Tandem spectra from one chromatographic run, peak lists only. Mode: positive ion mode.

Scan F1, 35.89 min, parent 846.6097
661.6286; 999
828.6321; 388
759.5267; 214
787.5779; 156
639.5418; 109
761.8712; 98
829.4807; 95
662.9309; 75
705.5072; 72
745.5022; 48
581.6498; 47
728.5903; 47
726.6876; 47
580.1080; 45
561.2306; 43
664.9113; 42
811.3080; 41
520.2484; 40
443.4733; 37
574.3914; 37
205.1421; 37
590.5787; 36
651.6771; 36
659.5120; 35
506.4604; 35
770.6855; 34
707.3984; 34
748.6122; 34
217.1183; 32
786.6093; 31
605.6555; 30
723.6245; 30
679.5194; 30
416.4336; 28
711.6086; 28
746.5060; 28

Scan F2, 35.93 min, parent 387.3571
369.3523; 999
287.2447; 344
233.2273; 212
221.2414; 125
219.1580; 116
275.2141; 94
247.1994; 92
301.2609; 92
243.2511; 87
259.2567; 85
273.2541; 80
85.0582; 79
261.2799; 73
207.2213; 73
193.1579; 69
331.0270; 63
189.2170; 58
343.3588; 55
205.1691; 50
327.1378; 48
179.1368; 47
203.1659; 46
163.1473; 42
317.3825; 40
257.1963; 40
313.3503; 36
370.2740; 34
175.1355; 33
135.1350; 33
121.1214; 30
303.1239; 29
277.2833; 27
229.1524; 26
133.1286; 26
235.1797; 26
167.0853; 26

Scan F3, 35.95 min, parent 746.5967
183.9810; 999
729.4579; 175
728.5162; 169
605.5814; 151
547.3911; 100
561.5383; 51
686.5403; 49
702.7129; 44
661.9215; 40
661.1704; 38
522.1895; 38
683.4565; 29
703.9340; 29
688.5459; 27
724.1505; 26
463.3269; 25
727.5555; 24
730.3705; 24
642.8160; 23
673.2727; 23
339.2971; 23
219.2361; 22
687.7368; 20

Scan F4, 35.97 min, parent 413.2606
301.1562; 999
395.3726; 509
269.2720; 467
255.2238; 361
273.2206; 242
129.0634; 154
396.3920; 138
353.3364; 137
287.2547; 110
328.0851; 81
311.2253; 77
268.1192; 65
355.1385; 59
370.2379; 55
313.2524; 52
299.3144; 50
302.1456; 49
339.2463; 47
394.1537; 45
227.1776; 42
329.0632; 41
325.2829; 40
349.9963; 38
289.1663; 35
237.2549; 34
225.2310; 33
275.1499; 33
333.3742; 32
366.9208; 31
357.1866; 31
171.0977; 30
151.0899; 30
352.3907; 28
358.1822; 28
375.1841; 27
283.1909; 27

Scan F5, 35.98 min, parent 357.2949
316.8537; 999
267.9638; 288
115.0374; 210
326.8488; 199
227.9219; 134
287.0019; 86
317.8560; 39
298.8430; 37
237.9176; 34
276.8124; 26
133.0473; 26
128.9520; 25
279.9505; 24
340.3266; 24
265.9372; 21

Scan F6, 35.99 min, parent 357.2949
245.2131; 999
115.0635; 267
339.2773; 261
227.1719; 142
340.3385; 128
133.0172; 110
348.8562; 64
283.2172; 42
265.2406; 41
315.1872; 40
312.9515; 24
331.0942; 21
321.1622; 21

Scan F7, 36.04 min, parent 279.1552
205.0328; 999
261.1857; 277
167.0449; 248
148.9058; 202
243.1987; 122
219.0513; 56
236.0774; 43
233.1644; 40
141.1342; 38
223.1080; 36
220.2618; 34
175.1002; 34
87.0792; 30
237.0146; 29
109.0191; 26
226.2195; 21
123.0984; 21

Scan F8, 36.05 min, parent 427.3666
111.0426; 999
129.0529; 839
101.0584; 423
269.2070; 214
147.0632; 93

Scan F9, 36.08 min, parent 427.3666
269.1737; 999
287.1510; 281
129.0638; 135
409.3465; 60
111.0754; 41
141.0643; 38
410.3839; 25
269.8181; 21

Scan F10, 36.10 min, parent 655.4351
638.2741; 999
637.1519; 473
599.3535; 383
597.4268; 238
639.0180; 138
619.5520; 136
646.6366; 133
625.7693; 114
515.1765; 114
569.6348; 104
593.5391; 96
594.5610; 93
595.2737; 89
427.4141; 87
563.1890; 81
573.2333; 80
570.2481; 80
543.4740; 73
415.0834; 57
299.1527; 54
521.3350; 52
494.2576; 48
620.5559; 44
551.0101; 43
483.0520; 42
633.1317; 42
468.0890; 41
283.2780; 41
377.0955; 41
560.5712; 40
460.0816; 39
390.1766; 39
612.4473; 38
592.3685; 38
535.4563; 38
441.3018; 38

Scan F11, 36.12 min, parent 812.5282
605.5718; 999
207.9529; 944
725.5435; 793
714.6958; 722
627.5717; 663
812.5256; 557
753.6068; 402
794.5286; 297
795.6000; 127
655.0825; 93
776.6375; 85
727.4247; 84
726.4614; 76
769.4999; 74
752.3591; 73
768.6301; 67
645.5599; 66
184.2346; 62
607.7375; 61
711.6921; 58
680.9442; 58
664.7109; 57
749.5532; 47
559.4055; 45
629.5566; 44
528.4189; 42
754.6093; 41
670.4319; 39
719.4563; 38
777.6506; 36
694.4902; 36
485.3493; 35
696.5273; 35
657.5859; 34
309.2707; 33
628.4634; 33

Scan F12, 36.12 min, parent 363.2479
149.0212; 999
322.8479; 296
109.0996; 133
231.9193; 107
271.9593; 100
251.0432; 94
95.0845; 84
123.1152; 79
326.9826; 60
334.0822; 57
231.2877; 54
127.9546; 53

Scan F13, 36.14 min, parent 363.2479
247.1113; 999
345.2986; 298
99.0768; 228
265.1527; 214
149.0677; 206
303.2184; 80
195.1300; 53
346.2983; 50
317.3280; 45
327.2538; 39
321.3410; 33
257.2311; 29
283.1333; 29
279.1430; 29
335.3404; 23
278.0450; 22
301.1644; 22
245.9122; 22
306.3418; 21

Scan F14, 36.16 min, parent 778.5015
760.5133; 999
718.5863; 368
637.4420; 227
761.5743; 227
496.4047; 221
719.4702; 212
318.8605; 211
702.4353; 204
655.1288; 199
183.9530; 191
735.2224; 191
693.6465; 147
521.7164; 142
720.5336; 136
490.2132; 127
674.8771; 125
308.0142; 124
759.2976; 110
678.4751; 108
626.7085; 107
522.4476; 104
628.5795; 103
734.3014; 103
716.2977; 98
588.2913; 93
603.5201; 93
631.2048; 93
742.5629; 86
506.1483; 85
545.1953; 85
542.3923; 77
658.7881; 68
663.3308; 68
680.5819; 67
467.3730; 67
604.7385; 64

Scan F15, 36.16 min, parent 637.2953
581.2339; 999
525.1719; 404
184.0705; 216
393.0807; 163
637.2964; 135
337.0184; 68
469.1116; 59
185.0738; 31

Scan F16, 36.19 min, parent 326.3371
326.3373; 999
266.9847; 13
266.0024; 5

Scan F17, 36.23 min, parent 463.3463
224.9761; 999
155.0083; 689
128.9517; 414
124.9986; 402
98.9829; 263
240.8544; 244
357.1909; 210
335.2382; 209
347.0438; 195
384.6727; 193
231.0595; 180

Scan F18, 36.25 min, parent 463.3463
445.2925; 999
446.1826; 480
403.3577; 189
377.9760; 113
351.7342; 111
428.4378; 110
343.0883; 98
155.0299; 85
388.3001; 80
407.2817; 78
415.3603; 75
323.0103; 68
197.0082; 65
265.1858; 63
454.4500; 63
385.3503; 56
356.3087; 54
184.0539; 53
361.9249; 52
137.0740; 44
448.0779; 41
353.1053; 40
333.9422; 37
419.4847; 36
461.2043; 36
289.2607; 34
299.2177; 33
404.2172; 32
319.9010; 31
193.0306; 31
333.0199; 31
111.0694; 29
370.0705; 29
409.3633; 28
405.3558; 26
335.2996; 25

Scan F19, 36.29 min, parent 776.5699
184.0087; 999
591.5864; 744
758.6699; 455
636.5183; 128
652.6824; 104
749.7371; 90
740.4839; 90
718.6007; 88
680.2297; 77
678.8628; 72
635.5383; 71
620.7789; 67
513.2532; 63
532.3123; 63
733.7252; 59
717.7283; 59
558.2673; 58
738.4641; 57
479.3670; 55
576.5261; 50
586.4561; 50
653.4564; 45
184.9070; 40
351.2110; 38
759.7205; 37
656.5215; 36
625.5204; 35
714.1389; 35
595.2936; 30
468.1626; 30
507.4824; 28
413.3745; 27
370.4383; 27
748.6816; 25
250.2829; 24
445.3812; 24

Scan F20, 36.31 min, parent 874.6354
689.6650; 999
856.6821; 270
865.6178; 214
787.5752; 194
815.5148; 110
789.6809; 110
857.6027; 108
788.8102; 83
590.4012; 52
754.5906; 49
816.7406; 43
814.2576; 40
287.0411; 39
591.7064; 36
687.8351; 36
571.3354; 31
562.0393; 28
731.4484; 27
729.5258; 27
511.5172; 27
410.2979; 27
656.5197; 26
336.1271; 26
437.1673; 25
811.6034; 25
842.6627; 24
856.0237; 23
718.5929; 23
706.7740; 22
586.2905; 21
504.2621; 20
830.1841; 20

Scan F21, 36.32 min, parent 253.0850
168.9815; 999
229.9202; 536
108.9250; 496
195.0329; 482
116.9665; 335
193.0000; 182
132.9609; 159
239.9152; 156
211.0278; 136
150.9530; 117
235.2006; 93
126.9359; 73
217.1927; 66
235.1645; 66
197.1145; 64
121.1005; 57
95.0842; 52
135.1149; 52
109.0994; 52
196.1658; 50
150.9705; 49
98.9826; 48
151.1483; 34
120.8642; 32
114.9583; 29

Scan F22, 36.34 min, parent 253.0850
194.9967; 999
235.1471; 998
210.9890; 863
192.9974; 338
217.1828; 258
197.1136; 98
151.0742; 84
211.8276; 74
207.1246; 69
189.1489; 66
175.0996; 66
236.1042; 43
169.0280; 34
139.0286; 33
123.1125; 29
153.1851; 26
157.1351; 26
179.9565; 22

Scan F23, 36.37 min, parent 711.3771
653.5177; 999
693.2241; 518
651.1005; 223
694.3000; 179
667.6129; 169
652.9119; 159
613.6223; 148
702.6011; 133
625.9921; 116
527.3967; 115
617.3227; 97
397.1478; 90
591.6598; 74
701.8853; 67
362.1653; 65
627.1558; 64
512.4857; 60
483.2100; 58
548.4224; 56
593.3473; 53
476.0488; 50
345.3002; 50
581.3111; 48
621.9680; 48
538.3306; 46
590.7228; 45
657.8177; 43
578.6373; 43
379.2117; 43
670.2249; 42
231.2359; 41
624.4127; 41
455.3362; 40
567.4445; 40
440.0459; 40
668.6887; 40

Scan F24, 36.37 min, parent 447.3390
407.7822; 999
149.0209; 494
358.8957; 385
391.1014; 383
117.0084; 326
318.8520; 255
259.0088; 235
147.0181; 191
117.0891; 161
245.0885; 151
165.0288; 137
356.8944; 120
189.0306; 120
128.9518; 112
346.2038; 102
90.1185; 101
382.3947; 101
151.8444; 100

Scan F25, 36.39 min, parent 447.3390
429.1913; 999
289.1587; 902
313.1836; 838
141.1676; 540
307.1069; 536
255.1665; 498
431.0426; 282
387.1598; 228
371.3758; 213
430.1872; 199
389.1145; 184
197.1088; 181
391.1265; 162
335.2862; 151
411.2536; 140
116.9440; 134
175.1223; 126
401.4615; 125
403.0903; 103
207.1963; 99
383.6552; 92
331.2877; 90
362.0272; 84
355.3129; 76
148.9343; 75
384.2865; 68
388.0588; 67
421.2944; 66
232.9359; 62
405.0067; 62
253.8343; 62
161.0535; 60
361.2556; 58
99.1354; 57
195.1854; 53
193.1323; 47

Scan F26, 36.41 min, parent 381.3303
363.2968; 999
321.0872; 231
128.9667; 208
227.1319; 199
111.0088; 134
255.2479; 106
345.3394; 96
307.3327; 88
261.2696; 84
208.9765; 79
322.2112; 69
323.1716; 60
364.2780; 56
191.1305; 54
123.1002; 53
335.2530; 51
353.2265; 47
137.0923; 47
165.1240; 46
179.0311; 45
101.0477; 40
325.3981; 39
251.2628; 37
125.1658; 37
283.2659; 36
344.0537; 36
213.7780; 36
281.0717; 35
149.1548; 32
349.3771; 28
241.0962; 28
324.1069; 27
309.2911; 27
336.2682; 26
371.7668; 26
301.2658; 25

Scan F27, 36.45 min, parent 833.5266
815.4789; 999
770.6030; 951
746.6393; 736
718.8625; 735
773.7238; 539
355.1226; 506
356.2194; 342
774.6328; 321
747.8409; 303
745.6299; 272
816.6790; 195
704.6624; 191
595.6624; 183
775.4425; 168
454.2317; 164
622.3510; 154
648.5804; 152
542.4932; 148
719.7073; 146
628.5180; 133
706.0138; 130
710.4141; 125
749.6471; 125
523.2473; 122
731.8810; 114
552.4703; 112
397.1523; 101
604.2923; 99
550.7904; 97
465.2949; 93
808.7017; 92
786.7412; 90
592.4648; 90
569.6276; 89
675.6361; 81
299.1904; 78

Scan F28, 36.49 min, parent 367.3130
308.9810; 999
339.9584; 423
349.2769; 375
307.1102; 98
350.2069; 60
331.3519; 53
308.0366; 37
309.9439; 34
233.1317; 31
209.1393; 22
341.0466; 22
175.1121; 22
332.1655; 21
239.1335; 20
323.1537; 20
97.0943; 20

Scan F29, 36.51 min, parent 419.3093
275.0594; 999
126.9962; 570
293.1150; 358
401.2984; 291
402.2191; 112
361.1849; 95
410.6867; 90
297.1370; 72
148.9745; 68
359.1102; 65
265.2578; 61
334.9349; 60
377.2564; 48
117.0281; 48
166.9737; 46
376.0838; 42
375.0375; 41
221.1648; 41
295.2415; 33
291.9674; 29
383.3261; 28
384.2092; 28
411.3675; 25
291.3620; 24
353.2941; 23
247.1160; 23
269.0432; 23
333.7955; 22
363.1569; 22
289.2773; 20

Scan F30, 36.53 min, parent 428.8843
318.9169; 999
208.8795; 121
370.9572; 71
340.9315; 64
402.0520; 54
411.2900; 39
410.4432; 32
270.2376; 31

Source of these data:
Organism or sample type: Homo sapiens
Mass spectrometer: LTQ Orbitrap Velos
Time: 36 h
Treatment: pandemic H1N1 influenza virus (Cal04)
Strain: Calu-3
Extract: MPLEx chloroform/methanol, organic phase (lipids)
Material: cultured lung cells, lipid extract
Method: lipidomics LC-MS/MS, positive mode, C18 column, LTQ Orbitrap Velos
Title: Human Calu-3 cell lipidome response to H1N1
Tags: omics, lipidomics, H7N9
